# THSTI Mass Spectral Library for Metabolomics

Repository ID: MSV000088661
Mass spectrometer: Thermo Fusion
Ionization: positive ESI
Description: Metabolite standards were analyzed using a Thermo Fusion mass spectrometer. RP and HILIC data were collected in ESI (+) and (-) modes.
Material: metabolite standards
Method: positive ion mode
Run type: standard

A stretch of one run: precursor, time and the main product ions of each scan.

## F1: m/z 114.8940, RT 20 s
[59.923, 0.26],
[64.983, 0.27],
[69.070, 0.42],
[72.081, 1.00],
[74.060, 0.28],
[74.096, 0.31],
[79.054, 0.92],
[79.932, 0.27],
[96.081, 0.54]

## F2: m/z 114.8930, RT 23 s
[63.975, 0.28],
[72.081, 1.00],
[74.096, 0.46],
[77.954, 0.28],
[79.054, 0.83],
[96.081, 0.69],
[110.975, 0.33]

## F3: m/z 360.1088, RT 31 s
[105.033, 0.46],
[112.895, 1.00],
[114.893, 0.26],
[117.898, 0.22],
[163.075, 0.68],
[308.801, 0.28]

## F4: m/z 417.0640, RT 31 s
[93.121, 0.04],
[100.113, 0.04],
[107.085, 0.05],
[112.895, 0.12],
[114.893, 0.05],
[119.085, 1.00],
[120.089, 0.63],
[121.092, 0.11],
[148.064, 0.06],
[359.104, 0.07]

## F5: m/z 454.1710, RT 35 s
[87.044, 0.06],
[89.896, 0.05],
[112.895, 0.21],
[115.845, 0.06],
[156.904, 0.07],
[267.062, 0.07],
[313.374, 0.06],
[454.169, 1.00]

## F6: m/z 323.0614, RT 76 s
[112.895, 0.06],
[192.003, 1.00],
[210.004, 0.06]

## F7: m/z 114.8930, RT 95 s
[69.070, 0.64],
[72.081, 0.85],
[74.060, 0.29],
[74.096, 0.66],
[79.054, 1.00],
[96.081, 0.79]

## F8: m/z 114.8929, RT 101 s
[59.902, 0.27],
[65.082, 0.27],
[69.070, 0.72],
[72.081, 0.98],
[74.096, 0.62],
[79.039, 0.30],
[79.054, 0.96],
[84.117, 0.29],
[90.957, 0.35],
[96.080, 1.00]

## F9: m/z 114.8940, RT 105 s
[56.944, 0.29],
[69.070, 0.34],
[72.081, 0.90],
[74.096, 0.28],
[79.054, 1.00],
[96.081, 0.97]

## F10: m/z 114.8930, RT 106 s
[56.976, 0.28],
[72.081, 1.00],
[79.054, 0.87],
[80.057, 0.44],
[96.081, 0.46]

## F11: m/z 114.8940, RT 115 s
[69.070, 0.55],
[69.103, 0.34],
[72.081, 0.74],
[74.096, 0.33],
[79.054, 1.00],
[96.080, 0.89],
[97.065, 0.40],
[114.893, 0.32]

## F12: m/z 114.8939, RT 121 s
[52.899, 0.28],
[69.070, 0.41],
[72.081, 0.75],
[74.060, 0.32],
[79.054, 1.00],
[83.981, 0.26],
[91.057, 0.29],
[96.081, 0.56],
[107.873, 0.29]
